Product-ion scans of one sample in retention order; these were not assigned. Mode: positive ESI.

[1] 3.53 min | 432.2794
major [>30%]: 133.086
moderate [10-30%]: 152.973,171.070,177.113,178.999,198.992,256.926,259.132,262.993,316.820

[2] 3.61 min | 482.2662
major [>30%]: 482.267
moderate [10-30%]: 102.064,148.085,164.923,202.984,245.907,268.131,276.189,291.123,394.807

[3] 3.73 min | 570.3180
major [>30%]: 91.059,127.098,239.020,258.097,270.003,296.866,298.918,447.190,473.193,570.314

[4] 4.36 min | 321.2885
major [>30%]: 233.190,234.188
moderate [10-30%]: 110.069,118.001,140.085,145.132,160.989,217.159,219.057,224.910

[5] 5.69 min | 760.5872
major [>30%]: 184.072
moderate [10-30%]: 121.065,169.081,280.124,321.241,453.260,507.210,542.987
minor [<10%]: 505.756,517.822

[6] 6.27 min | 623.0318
major [>30%]: 271.225,341.231,368.129,424.942,455.981,477.990,481.252,540.008,558.010,623.038

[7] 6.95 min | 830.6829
major [>30%]: 184.072
moderate [10-30%]: 185.074,186.077
minor [<10%]: 105.110,135.008,147.078,264.274,475.214,504.344,771.486

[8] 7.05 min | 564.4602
major [>30%]: 149.022,286.309
moderate [10-30%]: 279.156,287.318,293.730,301.137,305.108,507.290
minor [<10%]: 269.102,341.202

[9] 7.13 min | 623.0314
major [>30%]: 271.221,350.243,476.000,558.009,623.031
moderate [10-30%]: 185.133,266.279,272.120,343.232,477.987

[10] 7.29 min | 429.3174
major [>30%]: 429.316
moderate [10-30%]: 133.049,201.038,231.175,249.179,296.212,324.328,331.220,348.244,373.231

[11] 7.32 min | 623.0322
major [>30%]: 193.112,253.148,271.230,321.243,341.261,361.130,434.328,452.414,540.008,623.034

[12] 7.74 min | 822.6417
major [>30%]: 184.071
moderate [10-30%]: 185.075,264.273,822.633
minor [<10%]: 145.050,168.062,475.223,628.600,705.620,783.564

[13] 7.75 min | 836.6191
major [>30%]: 184.072,579.532
moderate [10-30%]: 126.052,204.086,241.191,637.668,648.628,782.585
minor [<10%]: 129.055,197.080

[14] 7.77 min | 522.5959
major [>30%]: 522.599
moderate [10-30%]: 173.015,270.313,320.058,321.233,331.226,339.221,349.283,355.192,397.287

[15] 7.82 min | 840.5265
major [>30%]: 184.072,204.087
moderate [10-30%]: 185.078,313.263,415.078,578.519,579.539,580.548,581.532,782.566

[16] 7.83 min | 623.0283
major [>30%]: 144.061,184.071,256.817,265.274,271.222,286.309,295.152,339.283,366.144,455.964

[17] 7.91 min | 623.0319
major [>30%]: 113.065,216.093,271.224,292.104,302.209,407.792,410.221,439.412,477.991,623.034

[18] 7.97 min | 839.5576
major [>30%]: 184.074
moderate [10-30%]: 126.009,185.074,204.086,366.142,577.513,579.530,580.540,780.555,783.566

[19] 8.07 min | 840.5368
major [>30%]: 184.071,204.083,780.562
moderate [10-30%]: 185.078,186.080,577.521,578.523,579.537,580.537,810.563

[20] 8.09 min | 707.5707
major [>30%]: 184.072,566.547
moderate [10-30%]: 65.023,144.077,288.169,405.303,421.260,564.527,565.545,567.548

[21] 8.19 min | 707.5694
major [>30%]: 184.072,567.553
moderate [10-30%]: 109.099,141.160,155.186,389.307,564.530,565.546,566.549,573.927

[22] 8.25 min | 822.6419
major [>30%]: 184.073,822.643
moderate [10-30%]: 164.917,353.296,355.275,684.916
minor [<10%]: 179.036,430.257,628.595,646.600

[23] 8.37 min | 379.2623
major [>30%]: 184.071,264.266
moderate [10-30%]: 123.116,165.124,229.181,275.192,290.181,313.200,363.324,377.257

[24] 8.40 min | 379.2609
major [>30%]: 184.073,264.269
moderate [10-30%]: 171.111,185.079,195.123,222.199,265.265,279.040,321.215,337.178

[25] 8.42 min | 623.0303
major [>30%]: 184.082,235.136,265.248,311.945,353.079,399.767,439.418,526.110,540.012,623.035

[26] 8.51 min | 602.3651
major [>30%]: 602.366
moderate [10-30%]: 97.105,257.126,274.140,275.148,292.153,307.307,437.237,490.228,543.336

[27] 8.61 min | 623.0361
major [>30%]: 119.002,155.010,158.099,167.035,184.070,205.159,286.302,318.180,422.262,623.032

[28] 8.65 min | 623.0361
major [>30%]: 138.055,161.120,177.115,287.171,311.261,335.275,408.286,456.266,612.403,623.034

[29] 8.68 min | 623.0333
major [>30%]: 112.089,265.167,271.224,311.138,320.138,320.176,417.187,440.173,481.462,623.039

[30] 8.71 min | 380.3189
major [>30%]: 184.073,264.264
moderate [10-30%]: 95.088,133.061,153.120,180.144,185.078,225.214,265.174,378.270

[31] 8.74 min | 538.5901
major [>30%]: 536.608,538.592
moderate [10-30%]: 181.052,204.139,213.076,264.281,282.312,286.305,477.312,494.551

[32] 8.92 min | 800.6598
major [>30%]: 184.072
moderate [10-30%]: 602.584,620.597
minor [<10%]: 185.073,264.266,603.588,604.599,621.597,622.610,782.656

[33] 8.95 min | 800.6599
major [>30%]: 184.072
moderate [10-30%]: 264.266,602.583
minor [<10%]: 185.078,265.269,463.294,590.586,603.589,620.599,621.603

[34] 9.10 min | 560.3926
major [>30%]: 179.067,197.079,448.267,560.391
moderate [10-30%]: 151.074,236.125,239.092,446.249,451.228,558.374

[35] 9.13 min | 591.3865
major [>30%]: 479.259,591.387
minor [<10%]: 292.223,352.239,410.309,461.333,477.318,495.282,517.303,534.415

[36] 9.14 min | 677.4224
major [>30%]: 184.071,617.403,677.424
moderate [10-30%]: 166.091,249.112,268.176,376.229,404.371,675.491,675.708

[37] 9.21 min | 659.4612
major [>30%]: 659.459
moderate [10-30%]: 205.145,264.265,269.149,337.109,465.327,547.330,599.442,600.436,655.715

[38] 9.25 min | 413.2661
major [>30%]: 171.004,184.073,189.015,301.140,302.144,413.268
moderate [10-30%]: 109.107,257.219,278.247,301.218

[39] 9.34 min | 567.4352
major [>30%]: 248.126,249.130,266.138
moderate [10-30%]: 202.121,220.132
minor [<10%]: 230.116,248.158,267.143,268.148,565.610

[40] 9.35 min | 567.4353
major [>30%]: 202.123,248.127,266.136
moderate [10-30%]: 203.127,220.131,249.132,267.142
minor [<10%]: 175.118,230.116,426.394

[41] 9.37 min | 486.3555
major [>30%]: 374.230,486.355
moderate [10-30%]: 262.104,375.232
minor [<10%]: 103.911,244.094,263.106,288.199,376.237,376.267

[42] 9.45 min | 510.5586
major [>30%]: 508.583,510.561
moderate [10-30%]: 135.121,170.101,239.007,254.276,275.125,282.313,463.200,492.550

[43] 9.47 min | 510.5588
major [>30%]: 510.560
moderate [10-30%]: 110.102,133.090,191.112,201.119,241.216,254.281,283.337,478.330,508.584

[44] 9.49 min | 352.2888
major [>30%]: 184.072,264.267
moderate [10-30%]: 265.271
minor [<10%]: 109.102,125.000,184.103,185.074,186.074,222.221,256.265

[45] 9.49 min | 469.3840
major [>30%]: 469.385
minor [<10%]: 132.108,141.070,151.075,162.998,264.258,340.353,406.432,451.449,466.530

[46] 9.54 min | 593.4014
major [>30%]: 479.260,591.386,593.400
moderate [10-30%]: 193.048,194.050,213.072,229.070,313.276,339.293,591.494

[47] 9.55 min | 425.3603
major [>30%]: 425.361
minor [<10%]: 109.097,123.114,127.074,151.119,181.055,261.255,303.139,326.194,414.994

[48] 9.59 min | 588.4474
major [>30%]: 211.061,213.075
moderate [10-30%]: 121.065,139.079,177.053,193.050,214.076,269.138,287.147,479.255

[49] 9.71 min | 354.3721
major [>30%]: 125.001,184.072,264.268
moderate [10-30%]: 95.076,265.272,284.291,354.371
minor [<10%]: 98.984,104.104,107.084

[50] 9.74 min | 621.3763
major [>30%]: 125.083,126.074,365.316,398.405,475.988,539.997,601.492,618.507,618.597,619.422

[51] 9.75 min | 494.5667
major [>30%]: 494.565
moderate [10-30%]: 477.479
minor [<10%]: 134.106,151.151,163.021,163.153,201.164,286.306,329.167,479.431

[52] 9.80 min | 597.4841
major [>30%]: 192.136,225.071,264.122,281.135
moderate [10-30%]: 162.065,207.063,254.136,265.121,280.116,459.273

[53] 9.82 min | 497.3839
major [>30%]: 109.064,137.060,153.054,181.049,182.054,494.565,495.571
moderate [10-30%]: 155.072,199.060,350.153

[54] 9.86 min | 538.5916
major [>30%]: 536.610,538.591
moderate [10-30%]: 282.312,520.577
minor [<10%]: 264.266,268.296,284.290,286.311,287.311,492.547

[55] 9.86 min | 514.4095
major [>30%]: 181.049
moderate [10-30%]: 109.064,137.064,511.582
minor [<10%]: 59.083,175.142,182.051,197.133,199.059,511.314

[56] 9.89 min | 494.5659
major [>30%]: 494.564
minor [<10%]: 97.066,99.058,123.041,184.114,207.111,211.164,438.031,478.470,492.366

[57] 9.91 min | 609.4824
major [>30%]: 204.137,276.121
moderate [10-30%]: 121.066,202.122,205.141,229.159,277.129,350.192,606.697,607.406

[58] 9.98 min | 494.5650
major [>30%]: 494.565
moderate [10-30%]: 125.140,270.307,445.379
minor [<10%]: 110.071,271.320,343.279,349.167,363.202,451.175

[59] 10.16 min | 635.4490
major [>30%]: 633.433,635.450
moderate [10-30%]: 632.611
minor [<10%]: 113.061,155.107,165.091,242.100,396.250,467.257,633.607

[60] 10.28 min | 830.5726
major [>30%]: 184.074,295.116,828.560,830.573
moderate [10-30%]: 124.087,153.142,164.011,166.103,334.160,772.527

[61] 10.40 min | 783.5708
major [>30%]: 184.073,783.568
moderate [10-30%]: 146.982,599.504,723.490
minor [<10%]: 390.316,600.503,722.539,724.490,725.504

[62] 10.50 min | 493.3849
major [>30%]: 381.258,382.263,493.386
moderate [10-30%]: 116.063,223.130,224.126,269.134,359.216,447.314,491.307

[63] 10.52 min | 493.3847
major [>30%]: 381.261,493.383
moderate [10-30%]: 123.092,183.206,242.301,270.143,299.000,302.710,383.259,487.135

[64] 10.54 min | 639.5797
major [>30%]: 225.075,639.578
moderate [10-30%]: 177.088,264.270
minor [<10%]: 123.118,124.089,179.076,207.065,265.130,596.531

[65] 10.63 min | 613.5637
major [>30%]: 613.561
moderate [10-30%]: 165.114,166.097,308.295,482.519,483.532
minor [<10%]: 137.071,307.308,325.318,480.510

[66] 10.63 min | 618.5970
major [>30%]: 264.269,308.295,325.318,335.338,336.325,353.356,616.565,618.588
moderate [10-30%]: 307.312,337.327

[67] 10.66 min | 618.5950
major [>30%]: 308.295,309.290,325.322,326.316,336.325,616.561
moderate [10-30%]: 307.307,335.343,353.348,618.591

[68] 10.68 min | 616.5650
major [>30%]: 308.292,309.294,325.318,353.354,613.564,614.564,616.563
moderate [10-30%]: 137.136,307.321,336.323

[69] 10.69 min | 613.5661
major [>30%]: 613.563
moderate [10-30%]: 118.087,124.085,308.290,333.273,335.348,336.327,337.152,482.531,483.534

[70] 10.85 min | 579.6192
major [>30%]: 264.269,282.313,520.581,521.582
moderate [10-30%]: 265.279,296.329,522.623,576.430,577.452,577.559

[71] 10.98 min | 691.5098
major [>30%]: 689.496,691.512
moderate [10-30%]: 209.148,279.017,482.532,546.419,579.373,689.570,689.670,689.704

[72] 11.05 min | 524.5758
major [>30%]: 522.596,524.577
minor [<10%]: 173.076,268.299,272.290,282.315,464.512,482.532,506.568,507.573

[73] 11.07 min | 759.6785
major [>30%]: 184.072
moderate [10-30%]: 146.980,147.986,756.668,757.632,759.668
minor [<10%]: 185.075,551.502,573.481,574.517

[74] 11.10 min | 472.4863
major [>30%]: 472.486
moderate [10-30%]: 118.052,135.007,206.083,247.168,326.014,337.283,338.047,410.148,470.428

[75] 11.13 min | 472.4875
major [>30%]: 472.487
moderate [10-30%]: 138.104,195.098,285.130,294.166,347.187,372.072,431.243,469.373,470.315

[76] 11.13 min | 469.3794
major [>30%]: 120.986,148.981,234.131,235.126,255.294,265.064,277.217,407.215,410.439,436.477

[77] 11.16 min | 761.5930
major [>30%]: 184.072
moderate [10-30%]: 758.670,759.676
minor [<10%]: 111.093,164.007,177.110,186.074,279.103,506.363,759.579

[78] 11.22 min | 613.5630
major [>30%]: 239.090,355.071,613.564
moderate [10-30%]: 167.058,266.992,300.983,327.222,357.072,419.998,610.627

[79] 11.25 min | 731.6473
major [>30%]: 184.074,731.651
moderate [10-30%]: 168.098,337.269,338.278,416.205,418.317,456.839,489.496,672.647

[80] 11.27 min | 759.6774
major [>30%]: 184.072
moderate [10-30%]: 757.627
minor [<10%]: 185.079,482.535,573.488,697.477,698.476,756.556,757.545,757.669

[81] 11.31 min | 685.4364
major [>30%]: 685.439
moderate [10-30%]: 95.089,203.126,239.149,336.343,560.496,567.498,675.663,683.453,683.550

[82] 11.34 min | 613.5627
major [>30%]: 613.563
moderate [10-30%]: 216.950,235.035,335.344
minor [<10%]: 218.921,221.003,245.094,310.311,348.269,611.345

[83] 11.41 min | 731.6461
major [>30%]: 184.072,731.646
moderate [10-30%]: 338.280,339.291,671.616,686.448,687.438,688.437,729.593
minor [<10%]: 284.916

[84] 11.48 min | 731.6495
major [>30%]: 184.072
moderate [10-30%]: 339.285,447.396,731.654
minor [<10%]: 107.968,249.141,256.957,262.184,498.272,729.600

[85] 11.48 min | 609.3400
major [>30%]: 609.339
moderate [10-30%]: 135.121,162.054,166.086,167.069,231.132,293.052,335.097,538.608,544.455

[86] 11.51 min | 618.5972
major [>30%]: 618.596
moderate [10-30%]: 97.103,124.042,124.089,282.314,285.117,309.304,336.319,574.523,599.597

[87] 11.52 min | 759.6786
major [>30%]: 184.072
moderate [10-30%]: 757.636,759.683
minor [<10%]: 166.132,185.077,306.137,574.491,620.535,756.551,757.559

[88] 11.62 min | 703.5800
major [>30%]: 184.071
moderate [10-30%]: 166.099,701.569,701.623,703.580
minor [<10%]: 125.003,445.128,641.580,642.573,643.601

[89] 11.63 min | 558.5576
major [>30%]: 556.579,558.560
moderate [10-30%]: 109.076,121.104,178.135,217.093,307.146,379.206,439.401,543.658

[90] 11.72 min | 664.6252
major [>30%]: 264.267,265.268
moderate [10-30%]: 158.091,252.269,282.275,520.592,536.571,607.379,628.596,662.742

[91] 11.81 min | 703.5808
major [>30%]: 184.072
moderate [10-30%]: 166.098,167.100,185.076,643.576,701.570
minor [<10%]: 437.382,641.545,700.655,701.619

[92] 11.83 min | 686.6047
major [>30%]: 686.610
moderate [10-30%]: 148.092,216.918,292.293,346.209,619.528,621.532,627.582,629.563,644.548

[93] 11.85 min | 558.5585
major [>30%]: 558.557
moderate [10-30%]: 158.961,516.510,556.589
minor [<10%]: 163.000,181.084,220.997,242.938,318.332,510.513

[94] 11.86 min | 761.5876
major [>30%]: 184.072
moderate [10-30%]: 185.074,645.552,759.670
minor [<10%]: 97.083,186.080,187.082,289.094,379.311,701.585

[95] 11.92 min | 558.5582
major [>30%]: 558.557
moderate [10-30%]: 98.986,124.086,176.082,226.948,305.240,516.506,556.575
minor [<10%]: 148.090,349.253

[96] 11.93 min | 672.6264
major [>30%]: 672.630
moderate [10-30%]: 139.097,181.085,222.872,298.265,325.271,332.888,613.510,613.545,615.556

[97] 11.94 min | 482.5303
major [>30%]: 254.284,482.529
moderate [10-30%]: 226.254,258.280,464.519,465.529
minor [<10%]: 185.073,266.107,415.277,480.548

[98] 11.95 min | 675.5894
major [>30%]: 672.625,673.544,673.631,675.586
moderate [10-30%]: 97.105,137.071,180.142,531.559,616.566,673.586

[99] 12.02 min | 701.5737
major [>30%]: 184.073,701.569
moderate [10-30%]: 97.109,162.998,166.098,209.122,226.957,334.177,641.561,699.607

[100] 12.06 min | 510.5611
major [>30%]: 508.584,510.561
moderate [10-30%]: 240.264,254.246,254.282,282.310,469.369
minor [<10%]: 259.296,286.311,471.400

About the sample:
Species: Homo sapiens
Acquired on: maXis
Study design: Sputum from cystic fibrosis patients was cultured at different pH values (5 to 8.5) to see how pH changes the sputum metabolome. Each patient sample is compared across the pH series, with uncultured sputum and a control series (Con) also included.
Treatment: culture in medium at set pH
Clinical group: cystic fibrosis
Material: cystic fibrosis sputum
Dose: pH 5.5
Dataset: WinCF pH Experiment Dec 2015
